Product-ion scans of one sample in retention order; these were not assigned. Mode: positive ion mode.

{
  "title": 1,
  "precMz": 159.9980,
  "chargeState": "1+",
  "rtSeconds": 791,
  "m_z": [159.9980,157.0914,158.0558,155.2015,156.1476,156.1320,152.8315,151.0168,152.9210,152.8448,91.9805],
  "height": [100,17,7,7,4,3,3,3,3,2,2]
}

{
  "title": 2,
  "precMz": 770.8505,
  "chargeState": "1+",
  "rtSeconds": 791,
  "m_z": [226.9511,90.9770,158.9639,158.0000,159.9362,222.0619,232.0029,362.9254,156.0905,225.2803,218.8852,161.9178,88.9090,215.7743,366.2926,157.9840,93.1178,159.9524,239.0187,156.0750,218.0309,163.9371],
  "height": [100,62,54,30,26,16,14,10,10,8,8,7,6,5,5,5,5,5,4,4,4,4]
}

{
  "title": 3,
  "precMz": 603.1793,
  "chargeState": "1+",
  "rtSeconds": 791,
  "m_z": [467.2047,462.3420,472.1306,198.9647,355.0796,311.0890,358.3485,452.8428,351.8632,242.9547,482.2617,313.7624,62.9824,241.1319,244.7976,457.5564,194.9397,477.1904,203.1154,365.0275,492.7299,450.3026],
  "height": [100,58,53,37,34,21,19,19,19,16,15,11,10,9,9,7,7,6,6,6,6,6]
}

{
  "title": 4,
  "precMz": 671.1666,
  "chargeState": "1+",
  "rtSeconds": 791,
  "m_z": [467.2047,462.3568,472.1267,198.9646,355.0794,452.8425,482.2654,311.0900,242.9539,351.8651,358.3369,313.7601,241.1327,492.7116,244.7959,472.2098,434.6914,194.9424,469.6669,62.9823,437.0948,455.4019],
  "height": [100,60,55,26,24,22,17,16,14,14,13,9,8,8,8,7,6,6,6,6,5,5]
}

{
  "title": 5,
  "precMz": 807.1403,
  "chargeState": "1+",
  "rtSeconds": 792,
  "m_z": [467.2041,462.3600,472.1236,452.8561,482.2607,355.0799,198.9646,358.3346,311.0901,351.8668,492.7038,472.2055,462.2801,503.4967,242.9548,448.2198,358.3813,477.1191,792.1254,313.7628,477.1920,511.5326],
  "height": [100,61,56,20,17,17,16,11,11,10,10,8,8,7,6,6,6,5,5,5,5,5]
}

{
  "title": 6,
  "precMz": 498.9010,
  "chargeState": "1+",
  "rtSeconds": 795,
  "m_z": [90.9770,158.9639,157.9984,159.9383,226.9513,156.0860,157.0412,161.9220,155.1439,162.9267,160.9212,232.0137,222.0540,233.7317,164.9657,89.0938,92.9205,87.9183,237.2453,160.9374,89.9165,88.9066],
  "height": [100,57,40,39,36,10,9,9,9,8,8,7,7,5,5,4,4,4,4,4,4,4]
}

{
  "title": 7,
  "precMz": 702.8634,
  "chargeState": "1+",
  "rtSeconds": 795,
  "m_z": [226.9512,90.9770,158.9640,157.9915,159.9456,222.0471,232.0217,230.2914,159.9289,160.9189,157.0440,156.0814,158.0077,161.9276,162.9189,237.2312,155.1511,233.7523,160.9352,157.0282,215.7708,362.9264],
  "height": [100,65,60,36,36,13,11,10,8,7,7,7,7,6,6,6,6,6,6,5,5,5]
}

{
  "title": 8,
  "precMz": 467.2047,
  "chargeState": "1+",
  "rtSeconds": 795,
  "m_z": [467.2041,198.9645,462.3411,355.0794,311.0895,351.8540,358.3484,242.9546,313.7717,62.9824,244.8027,241.1248,452.8636,194.9468,203.1083,365.0122,217.0029,434.6938,303.2595,319.2236,424.0688,448.1907],
  "height": [100,68,63,61,39,37,35,29,25,22,20,18,17,12,9,8,8,7,6,6,5,5]
}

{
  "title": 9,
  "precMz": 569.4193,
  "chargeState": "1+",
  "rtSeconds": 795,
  "m_z": [74.0970,75.0340,159.9980,90.9771,511.2901,160.9864,438.2676,534.4384,534.5495,425.2021,416.8325,159.0188,408.2420,449.8686,400.8205,71.9748,303.3050,57.0706,74.8915,245.7780,184.9757,183.7777],
  "height": [100,20,10,7,6,6,6,6,6,6,5,5,5,5,5,4,4,4,4,4,4,3]
}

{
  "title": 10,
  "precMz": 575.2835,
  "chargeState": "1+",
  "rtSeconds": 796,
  "m_z": [575.2830,568.6470,562.1567,549.4125,455.3334,450.6696,460.0838,531.1379,555.7125,537.1258,543.2391,519.4472,513.7585,495.3277,142.9385,565.3710,446.0738,490.0327,562.0497,540.4249,63.9187,568.5556],
  "height": [100,75,25,21,15,12,11,11,10,9,7,7,6,5,5,5,5,4,4,4,4,4]
}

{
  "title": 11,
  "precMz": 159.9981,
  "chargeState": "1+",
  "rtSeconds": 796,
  "m_z": [159.9980,158.0520,157.0840,157.1004,155.1984,156.1482,156.1326,151.9267,151.1002,152.0068,151.0212,90.9768],
  "height": [100,12,10,9,8,5,5,4,3,3,3,2]
}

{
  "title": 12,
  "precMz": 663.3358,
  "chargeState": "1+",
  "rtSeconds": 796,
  "m_z": [663.3359,655.0615,655.2014,543.3887,639.1767,623.7465,549.6315,537.2480,647.0591,601.6689,608.8442,594.6040,631.3325,537.3517,598.4172,616.2930,643.4330,580.7409,627.8448,608.9658,549.5277,557.3906],
  "height": [100,39,27,20,20,13,9,8,7,6,5,5,5,5,5,5,4,4,4,4,4,4]
}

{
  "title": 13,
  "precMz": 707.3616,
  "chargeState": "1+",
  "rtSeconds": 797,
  "m_z": [707.3640,698.2469,698.3997,587.4141,680.7573,689.4593,655.6451,672.1728,594.4258,580.5168,639.6115,580.6225,663.8124,663.9330,667.6155,651.1424,520.9854,560.7085,642.3544,405.4261,386.3023,78.9349],
  "height": [100,36,32,22,18,12,9,8,8,8,7,6,6,6,6,5,5,5,4,4,4,3]
}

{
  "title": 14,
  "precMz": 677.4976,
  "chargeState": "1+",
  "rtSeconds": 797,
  "m_z": [74.0970,75.0353,632.6020,648.3188,524.4532,617.4483,75.9908,217.1932,218.7586,509.7950,72.8765,71.0956,57.0705,75.0313,124.8828,73.9568,74.8916,61.0411,59.9809],
  "height": [100,16,8,8,7,7,7,7,7,6,6,4,4,4,4,3,3,3,2]
}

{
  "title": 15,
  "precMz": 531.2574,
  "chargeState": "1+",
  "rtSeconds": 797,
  "m_z": [531.2571,525.4037,525.5270,525.3032,513.8377,90.9771,502.7435,411.3122,513.9251,142.9381,492.0013,484.3757,158.9638,405.7742,514.0451,494.4196,510.8821,426.3665,513.9680,427.0210,355.2308,246.7812],
  "height": [100,50,27,25,22,17,16,13,12,11,10,10,9,9,8,8,8,8,7,7,7,6]
}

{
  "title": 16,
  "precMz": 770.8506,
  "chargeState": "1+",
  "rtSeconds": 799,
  "m_z": [226.9513,90.9771,158.9641,159.9412,157.9957,222.0539,232.0124,362.9251,156.0853,161.9228,218.8851,366.3132,221.1882,236.2799,232.8008,218.1643,157.0394,214.2365,294.9384,214.9241,211.9045,232.9446],
  "height": [100,56,53,29,29,17,15,11,8,8,6,5,4,4,4,4,4,4,4,4,3,3]
}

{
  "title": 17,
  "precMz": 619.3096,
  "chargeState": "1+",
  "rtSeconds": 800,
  "m_z": [619.3074,611.8508,611.9773,499.3579,597.4088,504.8424,597.5177,583.5657,493.9658,612.0905,570.1041,559.9771,385.0239,454.3620,392.4699,412.0235,460.1848,436.1159,404.0152,280.0479,142.9383,133.0057],
  "height": [100,47,26,19,12,11,11,11,9,8,8,7,7,7,7,7,6,6,5,5,5,4]
}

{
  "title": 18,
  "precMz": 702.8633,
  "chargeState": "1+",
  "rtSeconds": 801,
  "m_z": [226.9514,90.9771,158.9640,159.9351,158.0025,225.2843,233.7355,157.9860,159.9519,222.0454,160.9315,157.0326,155.1438,162.9265,232.0244,237.2368,156.0804,231.9948,362.9248,164.9603,161.9295,231.2310],
  "height": [100,70,61,31,29,22,15,15,11,11,11,11,10,10,9,8,7,6,6,5,5,4]
}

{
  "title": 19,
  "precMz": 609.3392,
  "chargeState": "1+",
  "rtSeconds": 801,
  "m_z": [609.3381,602.1647,602.0399,588.0156,594.9925,494.3438,548.8375,325.8663,466.0771,374.4041,327.3762,258.9378,156.8698,59.0134],
  "height": [100,38,31,22,13,10,9,9,9,8,7,7,5,4]
}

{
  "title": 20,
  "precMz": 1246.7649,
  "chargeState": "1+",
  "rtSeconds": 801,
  "m_z": [226.9512,158.9638,430.9115,362.9279,157.9982,159.9383,435.2770,90.9770,366.2961,233.7352,222.0527,232.0150,498.8983,1060.3325,157.0397,237.2487,422.3738,160.9227,504.3487,155.1443,575.9088,353.0657],
  "height": [100,30,29,27,22,22,21,19,18,16,16,12,9,8,8,7,7,7,6,6,6,6]
}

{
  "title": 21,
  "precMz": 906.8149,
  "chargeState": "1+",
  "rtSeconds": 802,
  "m_z": [226.9513,158.9639,90.9770,225.2861,222.0545,362.9265,232.0122,158.0040,159.9326,159.9497,157.9870,156.0857,161.9232,430.9124,294.9380,366.2760,218.8879,215.7660,237.2435,233.7480,226.9257,366.3315],
  "height": [100,50,43,30,22,20,18,16,16,15,15,11,10,8,7,7,6,6,5,5,4,4]
}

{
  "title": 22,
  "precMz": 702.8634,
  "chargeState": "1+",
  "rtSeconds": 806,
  "m_z": [226.9514,90.9771,158.9640,225.2860,159.9335,158.0039,222.0549,232.0167,157.9871,159.9504,156.0861,161.9252,157.0368,160.9272,218.8860,214.2420,237.2519,362.9264,155.1491,162.9219,240.8265,226.2000],
  "height": [100,64,54,29,22,20,19,17,16,14,9,9,8,8,6,6,6,6,6,5,4,4]
}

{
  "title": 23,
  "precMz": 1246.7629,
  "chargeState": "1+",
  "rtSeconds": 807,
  "m_z": [226.9514,158.9642,430.9124,362.9257,90.9771,232.0114,233.7460,222.0573,435.2489,157.9890,366.3293,422.3658,237.2388,366.2758,158.0042,498.9019,159.9481,1149.1523,157.0372,159.9330,821.4832,439.7198],
  "height": [100,34,33,31,23,14,14,13,13,13,12,11,11,11,10,9,9,8,8,8,8,7]
}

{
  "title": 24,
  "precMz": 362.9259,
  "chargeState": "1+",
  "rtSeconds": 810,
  "m_z": [90.9770,158.9639,159.9330,158.0043,157.9875,159.9499,160.9267,157.0369,93.1192,88.1025,93.9946,88.9079,94.8894,162.9191,92.0558,92.0188,89.9172,89.9529,155.1513,156.0863,86.9105,161.9239],
  "height": [100,33,14,12,11,11,10,9,6,6,6,6,5,4,4,4,4,4,4,4,3,3]
}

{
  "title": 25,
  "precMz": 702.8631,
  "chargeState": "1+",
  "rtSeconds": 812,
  "m_z": [226.9513,90.9771,158.9641,158.0000,159.9366,230.2910,157.0447,160.9183,225.2805,160.9356,218.8697,157.0281,215.7614,155.1519,233.7516,93.1212,162.9184,362.9269,159.9531,232.0086,222.7857,88.9056],
  "height": [100,69,60,43,41,16,12,10,10,9,9,9,8,8,7,7,7,7,6,6,6,6]
}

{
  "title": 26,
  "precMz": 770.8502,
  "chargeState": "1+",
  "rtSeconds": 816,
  "m_z": [226.9511,90.9770,158.9639,157.9959,159.9409,233.7360,222.0618,232.0058,160.9300,157.0332,155.1459,362.9262,156.0899,161.9190,162.9244,366.3093,214.2339,237.2312,222.9344,164.9579,237.2583,226.9256],
  "height": [100,63,57,42,41,15,14,14,11,10,9,8,8,8,8,6,6,5,5,5,4,4]
}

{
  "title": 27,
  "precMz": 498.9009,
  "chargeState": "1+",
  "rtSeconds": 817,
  "m_z": [90.9770,158.9640,226.9512,159.9352,158.0022,157.9856,159.9519,155.1443,160.9317,157.0317,162.9262,225.2836,156.0795,164.9617,233.7375,161.9304,222.0433,89.9158,92.0573,87.0882,161.9135,88.9066],
  "height": [100,59,39,30,29,12,11,9,9,8,8,8,6,6,5,5,5,4,4,4,4,4]
}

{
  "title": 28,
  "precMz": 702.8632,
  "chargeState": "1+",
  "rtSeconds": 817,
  "m_z": [226.9512,90.9770,158.9639,159.9479,157.9885,222.0607,232.0051,158.0052,159.9311,156.0896,161.9183,218.8783,233.7403,157.0385,88.9066,93.1204,362.9242,155.1402,214.2399,222.9300,160.9236,162.9295],
  "height": [100,64,59,24,24,18,17,15,14,10,10,10,7,6,5,5,5,5,5,5,5,5]
}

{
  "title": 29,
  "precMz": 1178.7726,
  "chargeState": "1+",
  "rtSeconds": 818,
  "m_z": [226.9513,158.9638,430.9134,362.9256,157.9924,90.9771,159.9453,222.0501,435.3054,366.3187,232.0192,218.8765,233.7462,156.0841,498.9008,214.2328,418.1682,444.2535,230.2907,294.9373,430.8510,160.9331],
  "height": [100,35,31,28,24,23,21,19,19,16,14,8,7,7,6,6,6,6,6,6,5,5]
}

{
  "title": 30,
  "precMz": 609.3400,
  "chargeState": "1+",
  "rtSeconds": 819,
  "m_z": [609.3408,602.1072,594.9763,581.1718,342.1098,391.2267,335.1592,395.0235,402.7307,243.7807,80.9492,80.9435],
  "height": [100,73,21,18,11,9,9,8,8,6,5,4]
}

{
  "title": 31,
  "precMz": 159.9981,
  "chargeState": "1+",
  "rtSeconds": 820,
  "m_z": [159.9980,157.0887,158.0480,155.1905,151.0201,152.8425,156.1334,152.9238,151.1009,90.9768,156.1478,91.9805],
  "height": [100,17,6,5,4,4,3,3,3,3,3,2]
}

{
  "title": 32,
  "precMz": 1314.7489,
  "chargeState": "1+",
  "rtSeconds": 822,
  "m_z": [226.9514,430.9160,158.9641,362.9264,159.9465,90.9770,222.0650,435.3140,366.3233,232.0029,157.9908,222.0420,435.2525,159.9331,498.8991,233.7345,1139.1650,158.0031,218.8829,215.8873,566.8801,716.5975],
  "height": [100,36,28,26,15,15,14,14,14,13,12,12,11,10,9,9,8,8,8,7,7,7]
}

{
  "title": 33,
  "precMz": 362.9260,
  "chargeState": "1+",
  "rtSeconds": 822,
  "m_z": [90.9770,158.9640,159.9408,157.9961,160.9267,157.0371,88.9055,93.1218,88.1016,93.9969,88.9125,93.1144,86.9074,155.1388,92.0397,89.9325,163.9461,162.9334,87.1215,87.8998,85.9538,92.0608],
  "height": [100,28,24,23,12,11,10,10,9,8,5,5,5,3,3,3,3,3,3,3,3,3]
}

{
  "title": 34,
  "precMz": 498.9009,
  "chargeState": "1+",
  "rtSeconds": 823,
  "m_z": [90.9770,158.9640,226.9512,157.9881,159.9490,158.0047,159.9319,160.9269,157.0366,88.9079,93.1179,88.0975,162.9334,93.9998,155.1378,233.7473,161.9216,87.8815,156.0880,94.8864,89.0927,164.9615],
  "height": [100,56,37,23,22,19,18,18,17,8,7,7,7,6,6,5,5,4,4,4,4,4]
}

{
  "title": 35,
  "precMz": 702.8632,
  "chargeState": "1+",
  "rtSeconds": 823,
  "m_z": [226.9514,90.9771,158.9641,159.9410,157.9988,222.0552,233.7351,232.0109,156.0862,155.1442,162.9261,160.9220,157.0418,161.9216,237.2470,362.9280,164.9663,214.2332,215.7679,225.2798,218.8762,226.9258],
  "height": [100,75,63,44,43,17,15,15,10,10,10,10,10,9,9,6,6,5,5,5,4,4]
}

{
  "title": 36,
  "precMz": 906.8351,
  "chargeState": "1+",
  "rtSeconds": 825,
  "m_z": [226.9513,158.9641,90.9771,157.9960,159.9411,233.7348,362.9264,366.2961,157.0407,160.9218,155.1443,239.0287,215.7659,218.8810,162.9264,222.0526,430.9140,232.0149,237.2485,356.3175,435.2791,226.9258],
  "height": [100,49,45,38,36,20,20,15,15,12,10,10,9,8,8,8,8,7,6,6,6,5]
}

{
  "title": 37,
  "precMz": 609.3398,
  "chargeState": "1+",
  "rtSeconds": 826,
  "m_z": [609.3381,602.1089,595.0218,581.1561,588.0040,217.1232,217.1425,242.0507,261.3287,207.0064,199.1766,215.8196,195.1432,141.0056,172.0340,67.0462],
  "height": [100,74,23,15,10,9,8,8,7,6,6,5,5,5,5,3]
}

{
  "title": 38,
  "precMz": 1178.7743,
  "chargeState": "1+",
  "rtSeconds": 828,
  "m_z": [226.9514,158.9640,362.9265,430.9130,157.9962,159.9409,90.9771,366.3043,435.2850,222.0652,232.0011,216.8687,237.2489,240.8269,498.8972,214.2418,294.9380,160.9277,157.0354,493.5323,763.6472,156.0910],
  "height": [100,36,30,27,26,25,20,20,18,14,13,8,8,7,7,7,7,6,6,6,5,5]
}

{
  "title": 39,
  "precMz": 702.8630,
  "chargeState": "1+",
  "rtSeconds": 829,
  "m_z": [226.9514,90.9771,158.9641,159.9354,158.0019,225.2831,157.0313,233.7408,160.9325,218.8795,155.1421,157.9852,159.9522,162.9299,88.9091,93.1180,230.2863,215.7798,239.0151,163.9369,211.2264,157.0474],
  "height": [100,68,59,36,35,18,17,17,15,14,11,11,10,10,10,9,9,8,8,7,6,6]
}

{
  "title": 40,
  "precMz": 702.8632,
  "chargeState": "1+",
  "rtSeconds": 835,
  "m_z": [226.9511,90.9770,158.9640,225.2873,159.9492,158.0045,157.9877,159.9320,160.9266,157.0370,233.7486,232.0093,222.0571,218.8788,237.2413,162.9341,88.9080,215.7590,155.1368,162.9175,163.9386,93.1184],
  "height": [100,64,61,38,23,22,22,22,20,20,9,9,9,9,8,6,6,6,6,6,6,6]
}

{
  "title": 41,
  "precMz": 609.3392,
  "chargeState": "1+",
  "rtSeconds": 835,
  "m_z": [609.3410,602.1511,594.9698,581.1555,595.0705,303.3309,549.0657,305.8997,211.9876,293.3227,141.8871],
  "height": [100,59,29,21,19,15,14,12,11,10,8]
}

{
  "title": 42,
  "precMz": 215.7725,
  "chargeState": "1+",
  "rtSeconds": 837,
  "m_z": [193.0031,171.0551,187.9052,189.1488,196.9770,169.9695,172.1509,196.9562,182.9989,201.0533,189.1689,203.8524,178.8173,199.0553,184.2141,184.8714,151.9422,133.9302,156.0709,169.9759],
  "height": [100,16,12,12,11,11,11,10,8,7,7,5,4,4,4,4,4,4,3,3]
}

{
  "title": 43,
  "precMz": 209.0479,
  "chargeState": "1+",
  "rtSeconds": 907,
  "m_z": [111.0667,125.0822,205.1925,109.9396,205.2129,209.0476,200.9897],
  "height": [100,76,37,33,33,32,30]
}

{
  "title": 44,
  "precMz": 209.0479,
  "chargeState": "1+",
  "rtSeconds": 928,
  "m_z": [111.0668,125.0826,109.9430,109.9353],
  "height": [100,63,54,38]
}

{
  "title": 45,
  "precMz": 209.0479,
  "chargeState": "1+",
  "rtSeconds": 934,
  "m_z": [111.0668,125.0820,109.9371,203.7879,209.0482],
  "height": [100,64,47,42,35]
}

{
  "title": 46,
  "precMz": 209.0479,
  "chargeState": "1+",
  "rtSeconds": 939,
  "m_z": [111.0669,125.0824,109.9364,109.9449,205.1781,203.7763],
  "height": [100,60,43,33,31,28]
}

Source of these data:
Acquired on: Q Exactive HF
Run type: blank
Data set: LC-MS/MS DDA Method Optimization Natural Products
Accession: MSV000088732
